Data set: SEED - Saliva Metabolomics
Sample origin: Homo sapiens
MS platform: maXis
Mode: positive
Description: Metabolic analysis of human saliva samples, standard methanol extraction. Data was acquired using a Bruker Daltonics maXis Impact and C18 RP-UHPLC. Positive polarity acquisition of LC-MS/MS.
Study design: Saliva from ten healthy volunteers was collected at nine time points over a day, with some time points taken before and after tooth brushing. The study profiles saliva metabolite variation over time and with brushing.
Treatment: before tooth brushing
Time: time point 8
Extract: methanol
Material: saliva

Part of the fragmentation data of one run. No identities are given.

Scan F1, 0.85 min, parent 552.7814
#m/z,intensité
70.065,15
115.085,5
126.055,4
127.087,90
128.089,8
147.077,4
155.082,100
156.085,9
195.114,6
226.120,11
244.129,23
252.134,14
301.150,4
323.174,4
398.204,5
427.216,14
427.720,4
475.743,35
476.245,17
476.750,5
524.269,5
552.779,5

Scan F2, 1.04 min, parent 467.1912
#m/z,intensité
70.065,21
98.059,18
127.087,41
155.083,23
288.115,100
323.125,23
332.132,25
379.149,22
388.158,17
394.159,19
403.162,52
403.662,21
418.722,17
421.157,16
429.675,23
436.168,17
444.680,49
445.181,28
450.167,15
458.678,68
459.179,31
467.189,63

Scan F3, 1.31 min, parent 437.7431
#m/z,intensité
70.065,25
98.060,18
126.055,23
127.087,100
128.091,9
129.102,44
130.105,8
147.077,17
155.082,90
167.118,8
186.124,38
195.113,16
227.103,8
244.129,83
245.132,9
252.135,15
283.178,69
284.178,12
312.179,9
372.225,9
380.229,56
381.235,13

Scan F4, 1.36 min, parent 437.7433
#m/z,intensité
70.065,32
98.060,12
126.055,22
127.087,100
128.090,9
129.102,46
147.077,19
155.082,77
156.085,7
167.118,9
186.124,37
195.113,13
227.104,6
244.130,67
245.133,9
252.135,10
283.177,55
284.180,10
312.180,7
372.225,4
380.231,49
381.232,12

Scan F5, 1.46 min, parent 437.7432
#m/z,intensité
70.065,33
98.060,15
126.055,21
127.087,100
128.090,8
129.102,46
147.077,19
155.082,79
156.084,7
167.118,9
186.124,36
195.113,13
227.103,6
244.130,69
245.133,10
252.135,11
283.177,54
284.180,10
312.179,7
372.225,4
380.230,50
381.232,12

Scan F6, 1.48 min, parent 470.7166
#m/z,intensité
70.067,4
126.055,8
155.081,4
180.088,100
181.087,8
198.125,6
226.116,4
228.099,4
244.130,11
288.089,5
344.173,4
376.206,8
397.226,4
398.184,5
407.169,4
411.238,4
416.176,4
417.189,4
460.207,4
467.708,12
468.212,10
470.716,84

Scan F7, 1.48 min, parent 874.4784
#m/z,intensité
127.086,3
155.083,11
234.125,2
244.131,2
252.135,9
283.178,3
349.189,5
372.223,2
380.229,13
381.234,2
477.283,17
478.285,5
503.262,2
526.299,2
623.351,9
624.352,2
631.356,12
632.359,7
720.402,14
721.408,8
722.408,2
874.478,100

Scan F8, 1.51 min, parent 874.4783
#m/z,intensité
127.087,2
155.082,11
244.128,3
252.134,9
283.176,3
349.187,6
350.193,2
380.230,12
381.234,2
477.282,16
478.289,5
503.261,2
526.302,2
623.353,8
624.352,2
631.355,13
632.361,4
720.404,15
721.405,6
722.409,2
817.464,2
874.478,100

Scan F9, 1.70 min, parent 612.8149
#m/z,intensité
98.059,9
110.072,58
126.055,16
195.113,9
224.115,21
226.118,7
234.099,32
235.118,12
244.129,11
252.110,100
253.113,8
341.687,15
342.187,8
347.132,8
349.164,14
390.213,35
390.714,22
438.741,13
439.238,21
487.264,47
487.766,23
612.815,45

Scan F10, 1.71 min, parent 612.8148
#m/z,intensité
110.071,72
126.055,18
195.113,13
224.115,22
226.118,11
234.099,34
235.117,12
244.129,14
252.109,100
253.112,15
341.687,18
342.187,9
347.131,9
349.163,10
390.212,51
390.716,16
438.740,32
439.242,13
487.264,49
487.764,42
488.269,12
612.815,38

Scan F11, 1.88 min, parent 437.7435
#m/z,intensité
70.065,38
98.060,12
126.055,20
127.087,100
128.089,10
129.103,44
147.077,19
155.082,73
156.085,7
167.118,9
186.124,38
195.113,18
227.104,9
244.130,71
245.133,11
252.135,11
283.178,61
284.178,9
312.179,8
372.226,7
380.231,53
381.231,12

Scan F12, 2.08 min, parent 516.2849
#m/z,intensité
70.066,32
126.055,7
127.087,100
128.089,14
129.103,14
155.082,93
156.085,6
185.105,8
186.124,9
195.115,6
244.132,7
245.114,92
246.116,10
252.132,7
254.161,14
283.176,34
306.194,8
334.189,15
351.217,9
439.249,10
505.289,8
516.285,29

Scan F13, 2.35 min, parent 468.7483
#m/z,intensité
70.065,90
98.060,98
110.073,11
126.054,79
127.087,53
129.102,14
147.075,22
155.081,38
167.118,49
195.113,42
244.128,42
323.169,65
323.671,20
371.696,77
372.197,23
380.226,13
388.193,31
389.181,17
402.210,12
420.221,100
420.724,26
421.223,14

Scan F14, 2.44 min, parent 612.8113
#m/z,intensité
70.065,16
110.070,7
127.086,100
128.089,9
155.081,83
156.084,7
213.123,38
226.118,11
252.133,10
254.160,18
269.159,9
369.223,8
380.189,10
466.275,45
467.277,14
535.774,14
536.276,10
584.301,16
584.803,13
603.332,7
605.275,11
612.811,76

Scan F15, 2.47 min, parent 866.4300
#m/z,intensité
127.086,7
155.081,8
244.128,2
269.160,2
380.191,2
487.262,2
508.247,2
582.296,3
605.274,2
731.353,5
732.355,2
741.337,2
742.328,2
759.347,21
760.350,9
761.352,2
779.409,3
856.400,3
857.412,2
857.920,3
858.418,3
866.430,100

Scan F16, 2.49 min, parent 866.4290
#m/z,intensité
127.086,10
155.081,11
244.127,3
252.132,3
269.159,2
323.169,3
380.191,3
487.260,3
508.246,3
582.296,4
731.353,6
732.355,3
741.336,3
742.328,2
759.346,25
760.349,9
761.351,3
779.409,4
856.398,3
857.917,3
858.419,3
866.429,100

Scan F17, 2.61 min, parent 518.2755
#m/z,intensité
70.064,81
84.043,19
98.058,20
110.070,37
115.085,23
126.053,32
127.085,100
129.101,70
130.049,33
147.075,49
155.080,73
167.117,18
186.122,25
195.111,33
213.123,20
226.117,64
244.127,92
283.137,34
283.174,51
342.187,35
380.224,50
518.280,43

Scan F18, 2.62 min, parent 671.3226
#m/z,intensité
70.064,6
115.085,4
127.085,14
130.048,6
147.075,25
155.080,25
195.111,5
226.116,9
227.100,6
244.126,100
245.129,13
252.132,11
283.173,4
349.185,7
354.172,11
355.173,5
384.147,4
494.233,6
517.269,4
591.282,4
597.291,4
669.817,5

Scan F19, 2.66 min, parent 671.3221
#m/z,intensité
70.064,6
110.070,4
126.054,4
127.085,15
130.048,6
147.075,27
155.080,32
195.110,4
226.116,9
227.101,8
244.127,100
245.129,16
252.131,11
337.148,4
349.182,8
354.173,12
477.207,4
481.125,4
546.258,4
574.257,4
591.279,7
669.813,5

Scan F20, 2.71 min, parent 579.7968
#m/z,intensité
70.064,52
110.069,39
115.084,32
126.051,25
127.085,100
155.080,92
169.058,39
186.085,40
198.121,51
203.100,49
226.116,96
244.128,73
252.130,32
265.139,58
266.110,23
283.137,49
341.179,64
380.223,25
408.226,22
487.257,100
487.759,85
488.256,24

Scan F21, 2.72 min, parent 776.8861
#m/z,intensité
127.085,45
155.079,92
226.116,21
229.089,30
244.127,100
246.118,37
252.131,36
357.147,23
380.225,41
457.753,58
458.253,31
477.275,29
526.295,24
534.787,75
535.292,41
598.817,35
599.315,22
623.341,52
624.344,20
720.396,54
721.395,26
776.885,58

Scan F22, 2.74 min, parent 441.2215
#m/z,intensité
70.064,18
84.043,55
86.095,16
101.069,24
129.064,26
130.048,100
141.064,15
147.074,56
155.080,28
168.075,37
169.059,16
183.146,29
186.086,31
240.095,17
241.079,54
258.105,41
265.125,15
266.111,97
283.136,47
308.193,17
335.166,15
363.161,16

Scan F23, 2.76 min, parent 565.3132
#m/z,intensité
70.064,19
126.053,19
129.100,27
147.074,23
181.095,24
186.121,31
195.110,22
208.105,46
209.091,21
226.116,26
244.126,100
322.173,36
339.197,34
347.693,36
354.209,38
396.218,41
396.720,24
451.259,62
452.262,19
548.311,29
556.307,25
556.809,18

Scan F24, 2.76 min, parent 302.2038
#m/z,intensité
72.080,12
84.079,15
86.095,100
87.098,8
93.043,7
110.070,56
120.079,15
129.100,19
136.073,7
157.131,61
176.116,9
182.082,9
195.088,96
196.091,12
207.087,10
208.094,6
225.094,7
227.101,7
231.122,9
231.166,7
285.121,23
286.124,7

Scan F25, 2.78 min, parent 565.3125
#m/z,intensité
70.064,23
126.053,22
129.100,31
147.074,30
181.094,25
186.121,37
195.110,20
208.105,56
209.090,25
226.116,26
244.126,100
276.167,22
299.168,21
322.172,44
339.197,31
347.693,36
354.209,42
396.218,41
396.719,20
451.259,69
548.310,29
556.306,23

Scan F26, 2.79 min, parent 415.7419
#m/z,intensité
70.064,16
86.095,2
110.070,4
116.067,3
129.101,5
140.080,3
155.080,3
172.106,2
197.101,20
199.137,4
213.121,12
214.127,40
215.128,7
247.162,3
261.158,4
299.215,24
300.217,3
310.175,3
311.178,7
327.209,100
328.212,17
396.265,3

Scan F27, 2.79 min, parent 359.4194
#m/z,intensité
70.063,10
84.080,8
103.053,9
110.069,100
111.072,8
120.079,51
129.100,13
133.060,7
136.074,12
147.079,12
155.081,7
161.095,31
176.116,10
179.091,6
189.089,18
194.092,8
197.100,10
202.106,7
212.116,6
225.095,9
231.120,15
258.105,10

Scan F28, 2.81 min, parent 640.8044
#m/z,intensité
70.063,10
84.043,5
101.070,8
186.085,7
198.084,4
203.100,100
204.103,13
209.090,4
216.096,5
243.104,6
266.109,20
283.136,10
308.192,5
313.146,5
335.168,8
363.160,9
365.211,4
448.248,6
476.242,7
493.269,9
550.289,8
607.307,4

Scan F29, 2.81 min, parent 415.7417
#m/z,intensité
70.064,18
84.080,3
86.095,5
110.070,9
115.085,4
116.067,5
129.101,9
155.079,4
167.115,4
173.126,4
197.100,25
213.124,15
214.127,46
215.130,8
247.162,6
261.160,4
299.215,30
300.216,4
311.177,6
327.209,100
328.212,17
396.263,4

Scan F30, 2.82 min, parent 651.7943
#m/z,intensité
70.064,12
84.043,8
101.069,10
129.100,8
155.078,10
168.074,11
186.084,10
203.099,100
204.103,11
226.115,11
244.126,18
266.110,23
283.136,18
335.167,7
363.159,8
380.223,10
476.244,6
559.258,14
559.758,10
623.342,11
642.790,13
643.291,12
